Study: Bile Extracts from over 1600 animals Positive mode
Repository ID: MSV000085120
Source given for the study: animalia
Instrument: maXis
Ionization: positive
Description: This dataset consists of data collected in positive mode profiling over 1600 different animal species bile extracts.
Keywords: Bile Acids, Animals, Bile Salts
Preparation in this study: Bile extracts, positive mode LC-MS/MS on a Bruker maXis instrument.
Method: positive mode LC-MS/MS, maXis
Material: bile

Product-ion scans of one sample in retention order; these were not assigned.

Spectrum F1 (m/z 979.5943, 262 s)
|mz|Abundance|
|:-:|:-:|
|337.252|0.072|
|430.295|0.042|
|446.289|0.040|
|462.264|0.204|
|463.267|0.064|
|480.276|1.000|
|481.280|0.296|
|482.279|0.081|
|498.285|0.112|
|499.289|0.031|

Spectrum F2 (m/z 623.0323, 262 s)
|mz|Abundance|
|:-:|:-:|
|289.944|0.062|
|331.953|0.118|
|351.960|0.081|
|393.969|0.213|
|413.978|0.147|
|415.969|0.146|
|455.988|0.189|
|457.985|0.070|
|475.992|0.213|
|477.990|0.394|
|540.006|1.000|
|541.008|0.122|
|558.018|0.335|
|623.032|0.945|

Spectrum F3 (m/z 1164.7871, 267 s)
|mz|Abundance|
|:-:|:-:|
|412.283|0.074|
|430.294|0.577|
|431.298|0.158|
|432.299|0.030|
|448.305|0.521|
|449.307|0.148|
|466.314|1.000|
|467.319|0.310|
|468.323|0.053|
|931.629|0.283|
|932.630|0.163|
|933.634|0.057|

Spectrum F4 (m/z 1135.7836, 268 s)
|mz|Abundance|
|:-:|:-:|
|412.285|0.094|
|413.281|0.043|
|430.295|0.648|
|431.297|0.194|
|448.304|0.572|
|449.306|0.176|
|464.303|0.180|
|465.306|0.084|
|466.315|1.000|
|467.318|0.304|
|468.322|0.043|
|873.627|0.056|
|931.623|0.083|
|932.634|0.056|

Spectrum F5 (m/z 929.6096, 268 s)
|mz|Abundance|
|:-:|:-:|
|337.252|0.140|
|355.261|0.088|
|412.283|0.311|
|413.285|0.085|
|428.278|0.277|
|429.281|0.084|
|430.294|1.000|
|431.297|0.283|
|446.289|0.299|
|447.292|0.090|
|448.304|0.287|
|464.299|0.281|
|465.303|0.082|
|466.314|0.153|

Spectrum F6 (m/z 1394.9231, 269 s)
|mz|Abundance|
|:-:|:-:|
|430.293|0.270|
|431.298|0.102|
|448.305|0.414|
|449.309|0.115|
|464.300|0.439|
|465.301|0.115|
|466.315|1.000|
|467.319|0.329|
|468.323|0.066|
|927.596|0.059|
|929.612|0.234|
|930.615|0.144|
|931.628|0.292|
|932.633|0.127|

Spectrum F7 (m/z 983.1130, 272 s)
|mz|Abundance|
|:-:|:-:|
|430.295|0.088|
|448.306|0.053|
|464.281|1.000|
|465.285|0.317|
|466.293|0.117|
|482.293|0.417|
|483.296|0.124|
|484.292|0.042|
|500.303|0.169|
|501.307|0.050|
|965.614|0.045|

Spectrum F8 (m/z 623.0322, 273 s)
|mz|Abundance|
|:-:|:-:|
|289.945|0.070|
|331.953|0.101|
|351.961|0.080|
|393.971|0.211|
|413.978|0.152|
|415.971|0.151|
|455.987|0.199|
|457.985|0.079|
|475.993|0.214|
|477.988|0.393|
|540.005|1.000|
|541.007|0.121|
|558.017|0.351|
|623.032|0.982|

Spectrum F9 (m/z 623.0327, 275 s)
|mz|Abundance|
|:-:|:-:|
|289.942|0.064|
|331.954|0.121|
|351.961|0.093|
|393.971|0.253|
|413.976|0.152|
|415.971|0.136|
|455.987|0.196|
|457.983|0.070|
|475.994|0.247|
|477.990|0.394|
|540.006|1.000|
|541.011|0.131|
|558.016|0.354|
|623.031|0.968|

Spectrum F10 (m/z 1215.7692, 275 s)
|mz|Abundance|
|:-:|:-:|
|430.294|0.225|
|432.309|0.143|
|448.304|0.222|
|464.282|1.000|
|465.286|0.278|
|466.316|0.379|
|482.295|0.670|
|483.296|0.215|
|500.299|0.327|
|501.311|0.154|
|522.288|0.456|
|523.287|0.148|
|965.617|0.157|
|999.614|0.152|

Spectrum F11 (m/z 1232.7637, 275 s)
|mz|Abundance|
|:-:|:-:|
|430.298|0.119|
|464.282|1.000|
|465.291|0.260|
|466.307|0.210|
|482.291|0.570|
|483.290|0.160|
|500.306|0.461|
|501.307|0.110|
|522.283|0.239|
|965.615|0.085|
|999.607|0.272|
|1000.617|0.132|
|1001.624|0.094|
|1021.594|0.089|

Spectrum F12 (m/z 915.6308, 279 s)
|mz|Abundance|
|:-:|:-:|
|319.243|0.061|
|337.251|0.190|
|338.252|0.074|
|339.269|0.103|
|355.260|0.159|
|412.287|0.430|
|413.287|0.132|
|414.296|0.326|
|430.293|1.000|
|431.293|0.298|
|432.306|0.110|
|448.304|0.243|
|464.285|0.246|
|466.316|0.092|

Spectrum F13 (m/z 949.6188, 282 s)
|mz|Abundance|
|:-:|:-:|
|337.251|0.096|
|412.282|0.126|
|413.288|0.065|
|414.298|0.054|
|426.298|0.109|
|430.294|0.223|
|431.300|0.112|
|444.311|0.217|
|445.310|0.099|
|448.306|0.058|
|464.282|1.000|
|465.286|0.296|
|466.285|0.099|
|482.292|0.076|

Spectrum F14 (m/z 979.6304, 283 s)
|mz|Abundance|
|:-:|:-:|
|337.252|0.038|
|339.269|0.039|
|426.298|0.086|
|444.309|0.236|
|445.313|0.068|
|462.321|0.050|
|464.281|1.000|
|465.285|0.290|
|466.284|0.086|
|482.291|0.093|

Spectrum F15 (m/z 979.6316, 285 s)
|mz|Abundance|
|:-:|:-:|
|355.264|0.152|
|412.282|0.279|
|414.298|0.233|
|430.295|0.894|
|431.292|0.196|
|448.300|0.225|
|464.283|1.000|
|465.282|0.439|
|466.289|0.190|
|470.281|0.159|
|482.298|0.171|
|504.268|0.152|
|522.285|0.258|
|544.272|0.175|

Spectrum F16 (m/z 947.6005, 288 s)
|mz|Abundance|
|:-:|:-:|
|337.252|0.045|
|339.271|0.070|
|412.280|0.069|
|414.302|0.037|
|430.297|0.182|
|431.292|0.054|
|444.311|0.041|
|448.303|0.077|
|464.199|0.068|
|464.280|1.000|
|465.286|0.219|
|466.285|0.084|
|482.293|0.063|
|488.299|0.056|

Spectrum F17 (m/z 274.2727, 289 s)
|mz|Abundance|
|:-:|:-:|
|102.093|0.139|
|119.088|0.084|
|121.097|0.085|
|131.089|0.081|
|145.101|0.104|
|149.129|0.084|
|159.113|0.116|
|168.016|0.375|
|195.126|0.141|
|205.941|0.065|
|252.187|0.084|
|256.261|0.154|
|257.269|0.067|
|274.271|1.000|

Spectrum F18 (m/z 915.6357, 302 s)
|mz|Abundance|
|:-:|:-:|
|339.268|0.052|
|412.282|0.041|
|414.298|1.000|
|415.303|0.271|
|416.306|0.037|
|430.293|0.082|
|432.309|0.497|
|433.314|0.136|
|450.322|0.197|
|451.322|0.049|
|472.303|0.065|
|488.264|0.033|
|506.276|0.032|

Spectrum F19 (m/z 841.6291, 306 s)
|mz|Abundance|
|:-:|:-:|
|321.257|0.038|
|337.251|0.072|
|339.267|0.110|
|356.294|0.118|
|412.282|0.430|
|413.287|0.139|
|414.298|1.000|
|415.301|0.292|
|416.304|0.043|
|430.293|0.324|
|431.298|0.094|
|432.307|0.244|
|433.314|0.065|
|448.303|0.042|

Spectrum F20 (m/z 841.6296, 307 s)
|mz|Abundance|
|:-:|:-:|
|201.164|0.037|
|321.255|0.040|
|339.265|0.104|
|340.275|0.038|
|356.291|0.036|
|414.298|1.000|
|415.304|0.270|
|416.306|0.042|
|430.294|0.032|
|432.309|0.193|
|433.314|0.049|
|450.316|0.045|

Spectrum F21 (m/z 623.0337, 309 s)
|mz|Abundance|
|:-:|:-:|
|289.943|0.083|
|331.952|0.166|
|351.964|0.112|
|393.969|0.260|
|413.977|0.193|
|415.972|0.150|
|455.985|0.212|
|457.981|0.058|
|475.992|0.237|
|477.989|0.432|
|540.004|0.945|
|541.007|0.133|
|558.017|0.362|
|623.033|1.000|

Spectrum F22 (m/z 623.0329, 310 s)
|mz|Abundance|
|:-:|:-:|
|289.939|0.067|
|331.955|0.099|
|351.961|0.114|
|393.972|0.229|
|413.973|0.122|
|415.970|0.152|
|455.986|0.193|
|475.992|0.236|
|477.988|0.395|
|478.986|0.075|
|540.005|1.000|
|541.010|0.119|
|558.014|0.339|
|623.033|0.882|

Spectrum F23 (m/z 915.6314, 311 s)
|mz|Abundance|
|:-:|:-:|
|337.251|0.080|
|339.273|0.085|
|412.281|0.181|
|414.300|1.000|
|415.299|0.274|
|428.311|0.065|
|430.296|0.464|
|431.298|0.146|
|432.309|0.303|
|433.310|0.100|
|448.302|0.104|
|450.321|0.081|
|466.312|0.065|
|472.309|0.077|

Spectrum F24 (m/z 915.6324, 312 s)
|mz|Abundance|
|:-:|:-:|
|337.255|0.087|
|339.269|0.063|
|412.284|0.214|
|413.285|0.070|
|414.297|1.000|
|415.299|0.272|
|428.310|0.097|
|430.291|0.435|
|431.293|0.119|
|432.309|0.371|
|433.312|0.099|
|448.304|0.132|
|450.316|0.098|
|472.300|0.074|

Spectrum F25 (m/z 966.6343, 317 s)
|mz|Abundance|
|:-:|:-:|
|339.264|0.073|
|383.334|0.037|
|414.299|1.000|
|415.302|0.263|
|432.308|0.343|
|433.310|0.107|
|450.322|0.069|
|463.284|0.070|
|464.292|0.034|
|481.299|0.161|
|482.298|0.038|

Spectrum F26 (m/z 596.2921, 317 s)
|mz|Abundance|
|:-:|:-:|
|459.343|0.039|
|475.317|0.039|
|537.248|0.034|
|555.176|0.041|
|555.268|0.309|
|556.269|0.087|
|557.267|0.046|
|573.279|1.000|
|574.281|0.320|
|575.279|0.109|
|591.287|0.679|
|592.289|0.229|
|593.284|0.062|
|596.294|0.043|

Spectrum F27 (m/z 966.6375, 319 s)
|mz|Abundance|
|:-:|:-:|
|201.164|0.049|
|339.268|0.086|
|414.298|1.000|
|415.302|0.306|
|416.309|0.051|
|432.311|0.350|
|433.309|0.107|
|450.327|0.071|
|463.285|0.093|
|464.283|0.202|
|465.267|0.058|
|465.291|0.057|
|481.296|0.176|
|482.307|0.081|

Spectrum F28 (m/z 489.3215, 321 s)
|mz|Abundance|
|:-:|:-:|
|109.103|0.687|
|133.106|0.441|
|141.017|1.000|
|149.134|0.385|
|159.120|0.393|
|187.151|0.385|
|226.116|0.330|
|317.189|0.368|
|355.232|0.319|
|383.205|0.362|
|427.323|0.724|
|428.316|0.376|
|453.280|0.302|
|471.306|0.373|

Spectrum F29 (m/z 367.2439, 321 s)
|mz|Abundance|
|:-:|:-:|
|97.066|0.047|
|131.084|0.040|
|135.116|0.043|
|143.080|0.076|
|157.106|0.071|
|161.124|0.052|
|169.098|0.043|
|214.125|0.058|
|236.150|0.038|
|245.148|0.048|
|295.230|0.053|
|322.234|0.056|
|365.227|0.260|
|367.242|1.000|

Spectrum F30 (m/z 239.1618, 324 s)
|mz|Abundance|
|:-:|:-:|
|121.027|0.130|
|133.029|0.067|
|135.040|0.141|
|136.049|0.058|
|145.098|0.067|
|149.021|0.422|
|150.028|0.119|
|157.106|0.059|
|162.976|0.095|
|163.009|0.102|
|163.042|1.000|
|164.042|0.224|
|183.082|0.067|
|216.979|0.082|

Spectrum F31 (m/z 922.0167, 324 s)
|mz|Abundance|
|:-:|:-:|
|339.270|0.047|
|428.283|0.112|
|428.314|0.191|
|429.312|0.045|
|430.302|0.073|
|438.181|0.039|
|446.314|0.062|
|456.208|0.063|
|458.249|0.068|
|459.253|0.056|
|461.253|0.075|
|472.308|0.112|
|486.309|0.111|
|922.012|1.000|

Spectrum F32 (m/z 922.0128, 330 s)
|mz|Abundance|
|:-:|:-:|
|414.216|0.024|
|414.262|0.026|
|414.299|0.027|
|421.224|0.062|
|431.271|0.026|
|472.158|0.030|
|472.308|0.133|
|473.308|0.058|
|486.323|0.025|
|488.304|0.039|
|561.277|0.034|
|592.273|0.025|
|789.994|0.038|
|922.011|1.000|

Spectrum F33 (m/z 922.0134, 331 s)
|mz|Abundance|
|:-:|:-:|
|173.031|0.025|
|432.313|0.028|
|454.327|0.026|
|471.291|0.043|
|472.242|0.044|
|472.302|0.184|
|473.299|0.056|
|476.317|0.028|
|486.303|0.028|
|561.227|0.027|
|561.282|0.033|
|619.386|0.030|
|677.968|0.041|
|922.016|1.000|

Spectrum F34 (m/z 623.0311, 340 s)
|mz|Abundance|
|:-:|:-:|
|289.942|0.081|
|331.957|0.138|
|351.961|0.108|
|393.969|0.234|
|413.977|0.140|
|415.970|0.126|
|455.981|0.197|
|457.981|0.088|
|475.993|0.275|
|477.988|0.389|
|540.006|1.000|
|541.009|0.128|
|558.018|0.388|
|623.031|0.969|

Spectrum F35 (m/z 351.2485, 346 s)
|mz|Abundance|
|:-:|:-:|
|121.108|0.078|
|135.076|0.062|
|137.133|0.070|
|147.090|0.076|
|161.133|0.102|
|178.125|0.092|
|184.074|0.060|
|191.140|0.061|
|198.138|0.064|
|221.116|0.063|
|237.174|0.062|
|331.268|0.066|
|332.274|0.060|
|351.249|1.000|

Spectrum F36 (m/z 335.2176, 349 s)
|mz|Abundance|
|:-:|:-:|
|95.052|0.055|
|143.087|0.089|
|144.070|0.059|
|147.078|0.061|
|159.123|0.073|
|161.138|0.054|
|189.164|0.055|
|194.133|0.050|
|201.073|0.048|
|215.093|0.052|
|216.984|0.065|
|223.088|0.058|
|288.178|0.048|
|335.217|1.000|

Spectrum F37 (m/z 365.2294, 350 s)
|mz|Abundance|
|:-:|:-:|
|97.062|0.074|
|147.079|0.091|
|147.115|0.103|
|149.066|0.083|
|163.077|0.089|
|187.110|0.077|
|189.127|0.075|
|199.112|0.136|
|199.155|0.131|
|239.179|0.105|
|346.229|0.073|
|363.199|0.143|
|363.243|0.227|
|365.229|1.000|

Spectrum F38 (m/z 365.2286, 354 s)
|mz|Abundance|
|:-:|:-:|
|98.963|0.050|
|105.070|0.114|
|119.084|0.067|
|125.092|0.083|
|135.063|0.071|
|135.086|0.050|
|147.118|0.062|
|190.131|0.057|
|218.206|0.057|
|336.255|0.049|
|348.234|0.048|
|363.212|0.166|
|363.245|0.060|
|365.233|1.000|

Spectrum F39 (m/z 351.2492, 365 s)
|mz|Abundance|
|:-:|:-:|
|105.072|0.092|
|135.077|0.130|
|157.105|0.099|
|165.117|0.081|
|184.076|0.151|
|185.080|0.060|
|187.118|0.063|
|264.247|0.059|
|289.188|0.056|
|291.233|0.083|
|301.206|0.086|
|349.202|0.103|
|349.237|0.168|
|351.249|1.000|

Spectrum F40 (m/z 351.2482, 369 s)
|mz|Abundance|
|:-:|:-:|
|121.102|0.041|
|123.078|0.039|
|133.099|0.040|
|137.088|0.043|
|145.051|0.037|
|157.110|0.049|
|179.151|0.043|
|184.076|0.269|
|188.926|0.039|
|219.182|0.041|
|264.263|0.067|
|319.089|0.037|
|349.234|0.434|
|351.250|1.000|

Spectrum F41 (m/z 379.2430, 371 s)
|mz|Abundance|
|:-:|:-:|
|125.097|0.038|
|133.100|0.043|
|135.125|0.047|
|159.085|0.033|
|191.138|0.051|
|259.210|0.031|
|264.270|0.033|
|273.177|0.036|
|277.122|0.053|
|289.216|0.034|
|337.197|0.047|
|338.193|0.042|
|377.234|0.044|
|379.245|1.000|

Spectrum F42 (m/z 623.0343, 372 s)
|mz|Abundance|
|:-:|:-:|
|289.939|0.103|
|331.952|0.114|
|351.959|0.132|
|393.969|0.198|
|413.972|0.159|
|415.972|0.117|
|455.981|0.147|
|457.983|0.054|
|475.995|0.209|
|477.991|0.363|
|540.005|1.000|
|541.005|0.120|
|558.015|0.334|
|623.033|0.900|

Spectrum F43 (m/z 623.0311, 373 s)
|mz|Abundance|
|:-:|:-:|
|289.938|0.063|
|331.952|0.106|
|351.957|0.076|
|393.965|0.170|
|413.977|0.174|
|415.968|0.122|
|455.987|0.167|
|457.977|0.063|
|475.991|0.199|
|477.990|0.313|
|540.006|0.939|
|541.009|0.092|
|558.018|0.313|
|623.035|1.000|

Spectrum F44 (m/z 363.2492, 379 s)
|mz|Abundance|
|:-:|:-:|
|153.016|0.056|
|168.982|0.060|
|174.126|0.089|
|192.088|0.056|
|203.115|0.084|
|248.919|0.058|
|275.154|0.084|
|290.216|0.059|
|301.212|0.078|
|345.236|0.068|
|346.244|0.192|
|347.250|0.162|
|361.220|0.085|
|363.245|1.000|

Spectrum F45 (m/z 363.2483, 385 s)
|mz|Abundance|
|:-:|:-:|
|135.116|0.048|
|151.052|0.044|
|157.105|0.066|
|171.081|0.058|
|173.096|0.047|
|175.122|0.049|
|190.121|0.041|
|212.115|0.050|
|251.111|0.060|
|263.126|0.060|
|271.084|0.089|
|301.139|0.047|
|361.211|0.105|
|363.250|1.000|

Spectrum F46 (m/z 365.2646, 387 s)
|mz|Abundance|
|:-:|:-:|
|105.061|0.034|
|107.088|0.063|
|129.062|0.040|
|147.121|0.042|
|151.159|0.035|
|183.116|0.053|
|195.119|0.033|
|225.108|0.036|
|254.215|0.043|
|278.245|0.034|
|281.151|0.034|
|363.215|0.144|
|363.247|0.224|
|365.264|1.000|

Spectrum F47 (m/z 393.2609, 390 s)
|mz|Abundance|
|:-:|:-:|
|107.074|0.045|
|190.965|0.032|
|223.129|0.047|
|239.126|0.121|
|240.119|0.037|
|331.207|0.035|
|337.215|0.034|
|343.213|0.049|
|347.190|0.037|
|361.249|0.040|
|369.172|0.046|
|391.243|0.054|
|391.284|0.057|
|393.257|1.000|

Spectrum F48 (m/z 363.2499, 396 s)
|mz|Abundance|
|:-:|:-:|
|105.069|0.066|
|112.042|0.054|
|119.087|0.064|
|184.074|0.126|
|223.124|0.071|
|250.147|0.056|
|259.037|0.063|
|331.263|0.055|
|361.097|0.071|
|361.150|0.071|
|361.236|1.000|
|363.246|0.931|

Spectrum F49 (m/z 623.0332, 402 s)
|mz|Abundance|
|:-:|:-:|
|287.948|0.065|
|289.943|0.085|
|331.948|0.152|
|351.959|0.106|
|393.966|0.238|
|413.978|0.163|
|415.971|0.141|
|455.986|0.182|
|475.995|0.230|
|477.986|0.423|
|540.006|1.000|
|541.010|0.136|
|558.017|0.275|
|623.031|0.994|

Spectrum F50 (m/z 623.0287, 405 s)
|mz|Abundance|
|:-:|:-:|
|289.944|0.089|
|331.952|0.148|
|345.201|0.074|
|393.969|0.237|
|413.977|0.139|
|415.972|0.113|
|455.986|0.135|
|457.976|0.084|
|475.991|0.246|
|477.986|0.405|
|540.006|0.890|
|541.009|0.089|
|558.016|0.325|
|623.033|1.000|

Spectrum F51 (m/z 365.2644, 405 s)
|mz|Abundance|
|:-:|:-:|
|123.105|0.057|
|150.134|0.044|
|177.095|0.051|
|183.137|0.050|
|184.073|0.053|
|191.188|0.051|
|211.149|0.056|
|223.130|0.209|
|237.148|0.126|
|309.200|0.096|
|355.416|0.054|
|363.229|0.159|
|363.259|0.129|
|365.261|1.000|

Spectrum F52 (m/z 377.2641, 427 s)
|mz|Abundance|
|:-:|:-:|
|109.104|0.046|
|192.151|0.077|
|193.155|0.046|
|234.157|0.089|
|300.243|0.068|
|302.204|0.062|
|311.185|0.125|
|318.252|0.119|
|328.236|0.120|
|332.234|0.046|
|346.247|0.739|
|347.250|0.148|
|375.259|0.043|
|377.262|1.000|

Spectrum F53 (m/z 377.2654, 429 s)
|mz|Abundance|
|:-:|:-:|
|192.152|0.086|
|236.153|0.046|
|245.150|0.047|
|248.169|0.044|
|249.174|0.042|
|318.240|0.231|
|318.258|0.240|
|319.250|0.072|
|328.235|0.074|
|346.246|1.000|
|347.178|0.046|
|347.253|0.158|
|348.258|0.049|
|375.239|0.062|

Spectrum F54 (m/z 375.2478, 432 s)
|mz|Abundance|
|:-:|:-:|
|109.101|0.044|
|169.014|0.038|
|318.229|0.040|
|321.125|0.064|
|328.238|0.062|
|346.204|0.041|
|346.248|0.083|
|373.095|0.040|
|373.138|0.049|
|373.213|0.084|
|375.248|1.000|

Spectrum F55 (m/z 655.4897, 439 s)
|mz|Abundance|
|:-:|:-:|
|333.238|0.655|
|334.241|0.115|
|345.238|1.000|
|346.241|0.216|

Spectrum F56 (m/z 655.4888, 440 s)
|mz|Abundance|
|:-:|:-:|
|333.238|0.292|
|334.241|0.050|
|345.238|1.000|
|346.242|0.208|
|347.243|0.034|

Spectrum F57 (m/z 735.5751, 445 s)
|mz|Abundance|
|:-:|:-:|
|184.073|1.000|
|185.077|0.081|
|379.279|0.713|
|380.284|0.172|

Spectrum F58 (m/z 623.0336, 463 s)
|mz|Abundance|
|:-:|:-:|
|289.943|0.086|
|331.957|0.149|
|351.960|0.093|
|393.970|0.210|
|413.975|0.134|
|415.971|0.119|
|455.988|0.210|
|457.982|0.076|
|475.985|0.185|
|477.987|0.388|
|540.006|0.931|
|541.004|0.108|
|558.019|0.427|
|623.031|1.000|

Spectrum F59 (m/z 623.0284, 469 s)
|mz|Abundance|
|:-:|:-:|
|125.992|0.095|
|331.941|0.105|
|351.959|0.102|
|393.972|0.334|
|413.975|0.197|
|415.976|0.219|
|455.985|0.244|
|457.987|0.121|
|475.992|0.250|
|477.988|0.424|
|540.004|0.993|
|541.005|0.167|
|558.018|0.400|
|623.032|1.000|

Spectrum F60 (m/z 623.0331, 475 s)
|mz|Abundance|
|:-:|:-:|
|331.914|0.072|
|331.951|0.169|
|351.962|0.102|
|353.964|0.075|
|393.970|0.239|
|415.978|0.154|
|455.989|0.274|
|475.985|0.152|
|477.986|0.333|
|478.980|0.072|
|540.004|0.955|
|541.012|0.108|
|558.016|0.415|
|623.035|1.000|

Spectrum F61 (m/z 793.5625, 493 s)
|mz|Abundance|
|:-:|:-:|
|146.982|0.170|
|184.073|1.000|
|185.079|0.045|
|597.486|0.091|
|623.498|0.036|
|624.508|0.030|
|625.514|0.031|
|651.534|0.076|
|721.480|0.073|
|722.477|0.034|
|747.493|0.043|
|780.540|0.209|
|781.557|0.120|
|782.559|0.040|

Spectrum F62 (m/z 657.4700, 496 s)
|mz|Abundance|
|:-:|:-:|
|184.070|0.086|
|192.110|0.065|
|287.177|0.055|
|333.224|0.188|
|347.211|0.149|
|347.270|0.074|
|357.182|0.059|
|361.234|0.080|
|363.223|0.065|
|363.250|0.083|
|655.381|0.077|
|655.420|0.150|
|655.458|0.121|
|657.470|1.000|

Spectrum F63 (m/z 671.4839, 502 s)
|mz|Abundance|
|:-:|:-:|
|184.072|0.054|
|209.118|0.013|
|333.236|0.024|
|347.221|0.026|
|347.255|0.016|
|348.221|0.012|
|361.203|0.027|
|361.233|0.057|
|362.253|0.012|
|401.332|0.017|
|653.487|0.019|
|669.357|0.013|
|669.432|0.042|
|671.480|1.000|

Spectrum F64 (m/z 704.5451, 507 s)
|mz|Abundance|
|:-:|:-:|
|159.116|0.062|
|184.073|1.000|
|185.073|0.073|
|199.147|0.081|
|319.235|0.068|
|337.251|0.345|
|355.252|0.139|
|412.283|0.231|
|413.277|0.069|
|430.294|0.162|
|431.295|0.074|
|701.464|0.082|
|701.493|0.097|
|702.456|0.058|

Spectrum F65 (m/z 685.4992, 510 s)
|mz|Abundance|
|:-:|:-:|
|184.016|0.013|
|184.072|0.151|
|209.120|0.016|
|223.132|0.009|
|333.238|0.010|
|347.251|0.033|
|361.233|0.073|
|362.234|0.013|
|363.236|0.010|
|375.194|0.009|
|421.231|0.011|
|667.469|0.015|
|683.474|0.070|
|685.499|1.000|

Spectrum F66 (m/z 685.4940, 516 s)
|mz|Abundance|
|:-:|:-:|
|184.042|0.021|
|184.071|0.061|
|333.226|0.018|
|347.235|0.034|
|347.256|0.047|
|355.068|0.031|
|356.072|0.018|
|359.023|0.029|
|361.236|0.100|
|362.242|0.028|
|414.299|0.027|
|667.453|0.019|
|683.482|0.075|
|685.494|1.000|

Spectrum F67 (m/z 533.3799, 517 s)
|mz|Abundance|
|:-:|:-:|
|225.109|1.000|
|226.116|0.115|
|239.125|0.716|
|240.127|0.068|
|331.253|0.046|
|533.380|0.079|

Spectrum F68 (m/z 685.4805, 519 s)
|mz|Abundance|
|:-:|:-:|
|184.074|0.812|
|209.114|0.174|
|223.131|0.264|
|333.230|0.344|
|347.256|0.579|
|361.229|1.000|
|375.216|0.515|
|376.205|0.226|
|379.209|0.175|
|385.234|0.168|
|469.326|0.222|
|585.358|0.222|
|667.453|0.531|
|683.475|0.696|

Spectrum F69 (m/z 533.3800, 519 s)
|mz|Abundance|
|:-:|:-:|
|107.073|0.048|
|200.939|0.057|
|208.166|0.049|
|225.109|1.000|
|226.108|0.177|
|239.041|0.064|
|239.124|0.429|
|240.101|0.071|
|240.135|0.095|
|331.247|0.068|
|531.399|0.060|
|533.388|0.168|

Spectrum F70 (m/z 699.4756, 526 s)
|mz|Abundance|
|:-:|:-:|
|184.073|1.000|
|699.479|0.494|

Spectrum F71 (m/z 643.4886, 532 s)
|mz|Abundance|
|:-:|:-:|
|223.130|0.376|
|263.160|0.145|
|283.261|0.142|
|317.209|0.117|
|319.227|0.142|
|335.214|0.076|
|345.239|0.153|
|361.238|0.139|
|363.248|0.880|
|364.256|0.286|
|640.440|0.119|
|640.479|0.096|
|641.467|0.601|
|643.497|1.000|

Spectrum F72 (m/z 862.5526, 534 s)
|mz|Abundance|
|:-:|:-:|
|146.981|1.000|
|184.072|0.326|
|542.485|0.192|
|611.502|0.467|
|623.509|0.235|
|666.482|0.335|
|726.573|0.166|
|735.492|0.238|
|736.477|0.166|
|747.494|0.212|
|794.570|0.702|
|795.566|0.259|
|796.584|0.209|
|806.568|0.312|

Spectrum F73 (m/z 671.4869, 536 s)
|mz|Abundance|
|:-:|:-:|
|209.116|0.413|
|223.132|0.233|
|261.147|0.185|
|265.140|0.109|
|275.141|0.118|
|279.165|0.159|
|371.247|0.204|
|457.286|1.000|
|458.240|0.109|
|458.298|0.266|
|459.298|0.147|
|557.393|0.131|
|669.432|0.166|
|669.471|0.334|

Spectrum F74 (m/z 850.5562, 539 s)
|mz|Abundance|
|:-:|:-:|
|146.981|1.000|
|577.518|0.279|
|578.495|0.074|
|597.487|0.089|
|599.499|0.516|
|600.492|0.192|
|721.479|0.076|
|723.496|0.570|
|724.500|0.257|
|725.498|0.086|
|780.550|0.141|
|782.566|0.914|
|783.570|0.355|
|784.577|0.130|

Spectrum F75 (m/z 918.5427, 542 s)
|mz|Abundance|
|:-:|:-:|
|146.981|0.865|
|577.515|0.198|
|597.496|0.084|
|599.439|0.065|
|599.500|0.380|
|600.500|0.177|
|723.491|0.395|
|724.510|0.140|
|725.503|0.068|
|780.544|0.157|
|782.433|0.069|
|782.566|1.000|
|783.572|0.324|
|784.573|0.170|

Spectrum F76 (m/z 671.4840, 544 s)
|mz|Abundance|
|:-:|:-:|
|209.114|0.816|
|210.112|0.112|
|223.129|1.000|
|357.238|0.601|
|363.211|0.094|
|363.245|0.098|
|371.254|0.837|
|372.254|0.206|
|385.269|0.304|
|457.287|0.576|
|458.285|0.211|
|668.492|0.106|
|669.477|0.255|
|671.482|0.508|

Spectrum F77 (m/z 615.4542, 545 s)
|mz|Abundance|
|:-:|:-:|
|99.075|0.025|
|216.927|0.031|
|223.129|0.023|
|263.155|0.039|
|284.265|0.023|
|359.215|0.035|
|361.159|0.025|
|361.231|0.092|
|362.228|0.038|
|363.235|0.054|
|612.467|0.027|
|613.442|0.056|
|613.514|0.039|
|615.460|1.000|

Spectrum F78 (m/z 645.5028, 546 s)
|mz|Abundance|
|:-:|:-:|
|223.129|0.163|
|263.162|0.251|
|361.230|0.105|
|362.226|0.032|
|363.246|1.000|
|364.250|0.269|
|642.473|0.118|
|643.319|0.033|
|643.488|0.526|
|645.502|0.737|

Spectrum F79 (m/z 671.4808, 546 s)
|mz|Abundance|
|:-:|:-:|
|209.117|0.258|
|223.130|0.293|
|277.139|0.072|
|357.233|0.076|
|371.261|0.101|
|385.268|0.106|
|387.254|0.090|
|443.272|0.070|
|457.289|1.000|
|458.292|0.309|
|459.301|0.074|
|668.486|0.086|
|669.495|0.193|
|671.475|0.329|

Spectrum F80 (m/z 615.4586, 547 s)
|mz|Abundance|
|:-:|:-:|
|123.062|0.031|
|229.093|0.040|
|284.273|0.044|
|318.245|0.031|
|333.180|0.032|
|333.241|0.032|
|359.230|0.046|
|361.236|0.110|
|363.248|0.108|
|421.213|0.051|
|612.482|0.046|
|613.355|0.032|
|613.444|0.073|
|615.455|1.000|

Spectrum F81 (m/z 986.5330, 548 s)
|mz|Abundance|
|:-:|:-:|
|146.981|0.219|
|577.508|0.081|
|599.441|0.075|
|599.503|0.134|
|723.492|0.321|
|724.502|0.203|
|725.563|0.073|
|780.550|0.120|
|782.566|1.000|
|783.487|0.111|
|783.575|0.371|
|784.569|0.122|
|785.578|0.067|
|850.567|0.085|

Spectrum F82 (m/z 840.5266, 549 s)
|mz|Abundance|
|:-:|:-:|
|146.981|0.921|
|184.073|0.637|
|185.076|0.132|
|577.521|0.211|
|578.529|0.107|
|599.499|0.544|
|600.469|0.098|
|600.505|0.176|
|723.493|0.475|
|724.477|0.200|
|782.563|1.000|
|783.561|0.315|
|784.577|0.136|
|840.521|0.102|

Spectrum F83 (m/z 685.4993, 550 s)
|mz|Abundance|
|:-:|:-:|
|209.113|0.118|
|223.132|1.000|
|224.136|0.216|
|226.951|0.063|
|377.220|0.107|
|385.252|0.083|
|403.243|0.115|
|421.215|0.088|
|445.283|0.083|
|455.271|0.071|
|471.323|0.076|
|682.477|0.120|
|683.488|0.220|
|685.498|0.839|

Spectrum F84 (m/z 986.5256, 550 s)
|mz|Abundance|
|:-:|:-:|
|146.981|0.265|
|421.236|0.096|
|577.512|0.069|
|599.494|0.155|
|600.526|0.079|
|723.473|0.211|
|724.466|0.076|
|724.507|0.155|
|725.499|0.084|
|782.428|0.091|
|782.566|1.000|
|783.464|0.097|
|783.566|0.475|
|784.571|0.133|

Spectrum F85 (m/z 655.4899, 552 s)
|mz|Abundance|
|:-:|:-:|
|216.924|0.038|
|263.126|0.043|
|331.231|0.046|
|347.219|0.058|
|349.213|0.037|
|361.230|0.065|
|363.243|0.044|
|375.217|0.041|
|375.257|0.045|
|652.436|0.044|
|652.466|0.053|
|653.393|0.042|
|653.469|0.277|
|655.489|1.000|

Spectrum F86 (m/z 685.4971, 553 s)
|mz|Abundance|
|:-:|:-:|
|223.129|1.000|
|224.131|0.112|
|277.140|0.045|
|347.248|0.049|
|361.233|0.057|
|371.251|0.649|
|372.258|0.138|
|385.268|0.482|
|386.271|0.105|
|471.307|0.460|
|472.309|0.133|
|667.490|0.041|
|683.473|0.116|
|685.497|0.338|

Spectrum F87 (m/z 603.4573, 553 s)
|mz|Abundance|
|:-:|:-:|
|109.100|0.167|
|121.100|0.143|
|165.169|0.086|
|173.116|0.137|
|179.141|0.106|
|224.163|0.099|
|249.218|0.103|
|250.145|0.092|
|265.251|0.188|
|277.207|0.153|
|321.244|0.101|
|347.219|0.094|
|349.235|0.106|
|603.456|1.000|

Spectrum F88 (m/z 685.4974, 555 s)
|mz|Abundance|
|:-:|:-:|
|223.130|1.000|
|224.131|0.082|
|249.146|0.116|
|279.166|0.064|
|361.236|0.074|
|371.252|0.199|
|385.264|0.185|
|457.278|0.075|
|457.302|0.063|
|471.301|0.839|
|472.301|0.313|
|473.332|0.066|
|683.478|0.093|
|685.502|0.287|

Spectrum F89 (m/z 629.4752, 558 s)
|mz|Abundance|
|:-:|:-:|
|209.113|0.006|
|223.132|0.006|
|319.223|0.011|
|321.237|0.013|
|347.219|0.043|
|348.213|0.010|
|349.231|0.018|
|377.239|0.005|
|627.448|0.020|
|627.503|0.021|
|629.474|1.000|

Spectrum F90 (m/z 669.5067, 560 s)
|mz|Abundance|
|:-:|:-:|
|247.134|0.032|
|263.121|0.064|
|277.138|0.052|
|311.274|0.031|
|361.230|0.146|
|362.232|0.051|
|385.233|0.040|
|387.251|0.062|
|389.271|0.073|
|629.379|0.041|
|666.439|0.035|
|666.490|0.114|
|667.490|0.227|
|669.505|1.000|

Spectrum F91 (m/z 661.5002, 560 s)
|mz|Abundance|
|:-:|:-:|
|167.070|0.064|
|223.129|0.077|
|235.132|0.070|
|279.159|0.136|
|345.242|0.177|
|363.250|0.089|
|376.257|0.073|
|379.239|0.087|
|405.257|0.205|
|406.265|0.109|
|658.494|0.264|
|659.481|0.415|
|659.513|0.336|
|661.502|1.000|
